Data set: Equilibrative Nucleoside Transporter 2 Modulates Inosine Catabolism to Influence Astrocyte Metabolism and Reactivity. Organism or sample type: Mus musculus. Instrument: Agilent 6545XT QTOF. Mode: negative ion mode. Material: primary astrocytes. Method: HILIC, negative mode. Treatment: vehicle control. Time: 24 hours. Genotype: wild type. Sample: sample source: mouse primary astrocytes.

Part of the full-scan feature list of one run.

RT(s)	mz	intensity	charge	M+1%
6	117.0	3.9e2	-	-
7	83.0	6.1e2	-	-
8	98.9	1.0e4	-	-
8	100.9	3.0e3	-	-
17	234.0	3.9e2	-	-
40	99.0	3.6e2	-	-
42	73.0	3.9e2	-	-
49	695.3	4.8e2	-	-
49	220.9	7.1e3	-	-
49	222.9	3.7e3	-	-
49	165.0	7.5e2	-	-
50	389.3	1.1e4	1	16
50	59.0	9.5e3	-	-
50	374.2	4.0e3	1	19
50	434.3	2.4e3	-	-
50	293.2	6.4e2	-	-
51	265.1	1.3e3	-	-
51	473.2	5.3e2	-	-
53	215.9	5.4e3	-	-
53	217.9	3.6e3	-	-
53	198.9	2.6e3	-	-
53	451.9	1.7e3	-	-
53	200.9	1.6e3	-	-
53	449.9	1.6e3	-	-
53	453.9	7.9e2	-	-
53	219.9	5.2e2	-	-
53	568.9	4.2e2	-	-
54	102.0	5.2e2	-	-
54	283.3	8.2e2	-	-
55	255.2	5.1e3	1	15
55	322.8	1.3e3	-	-
55	324.8	3.9e2	-	-
55	320.8	1.0e3	-	-
55	338.8	6.2e2	-	-
57	217.0	7.7e2	-	-
58	173.0	4.4e2	-	-
58	201.0	4.9e2	-	-
58	157.0	3.7e2	-	-
69	69.0	5.9e3	-	-
74	222.9	1.0e4	-	-
74	224.9	1.4e3	-	-
74	200.9	5.2e2	-	-
74	220.9	1.8e4	-	-
74	238.9	1.9e3	-	-
74	217.9	1.3e3	-	-
75	103.0	3.1e3	-	-
75	69.0	3.0e3	-	-
75	249.0	2.1e3	-	-
75	198.9	9.5e2	-	-
75	113.0	6.0e2	-	-
75	240.9	3.8e2	-	-
75	98.9	3.1e6	1	0
75	83.0	1.9e5	-	-
75	85.0	4.7e4	-	-
75	67.0	8.2e3	-	-
75	236.9	2.9e3	-	-
75	131.0	5.0e2	-	-
75	354.0	3.9e2	-	-
76	114.0	1.6e4	-	-
76	141.0	1.2e3	-	-
76	62.0	6.7e3	-	-
76	77.0	3.6e3	-	-
76	255.2	3.3e3	1	19
76	59.0	1.4e3	-	-
76	183.9	1.1e3	-	-
76	57.0	9.2e2	-	-
76	95.0	7.6e2	-	-
76	119.0	7.6e2	-	-
76	116.9	7.5e2	-	-
76	283.3	7.3e2	-	-
76	116.0	4.4e2	-	-
77	227.1	7.0e2	-	-
77	217.0	5.6e2	-	-
77	175.0	4.3e2	-	-
77	229.0	1.2e4	-	-
77	344.0	7.2e3	-	-
77	199.2	5.3e3	-	-
77	146.0	1.6e3	-	-
78	134.0	7.6e2	-	-
83	242.2	6.8e2	-	-
86	239.0	2.0e3	-	-
87	78.9	1.0e3	-	-
88	80.9	1.1e3	-	-
88	229.0	1.1e3	-	-
89	239.0	8.0e3	-	-
90	344.0	1.1e3	-	-
90	130.0	1.3e3	-	-
91	124.0	2.2e3	-	-
91	80.0	6.1e2	-	-
92	239.0	1.2e4	1	6
92	72.0	4.3e2	-	-
99	339.0	4.2e2	-	-
102	134.0	2.1e3	-	-
103	66.0	5.9e2	-	-
105	141.0	1.1e3	-	-
108	287.0	4.9e2	-	-
108	129.1	4.1e2	-	-
111	121.0	1.1e3	-	-
111	165.0	4.1e2	-	-
111	280.0	3.9e2	-	-
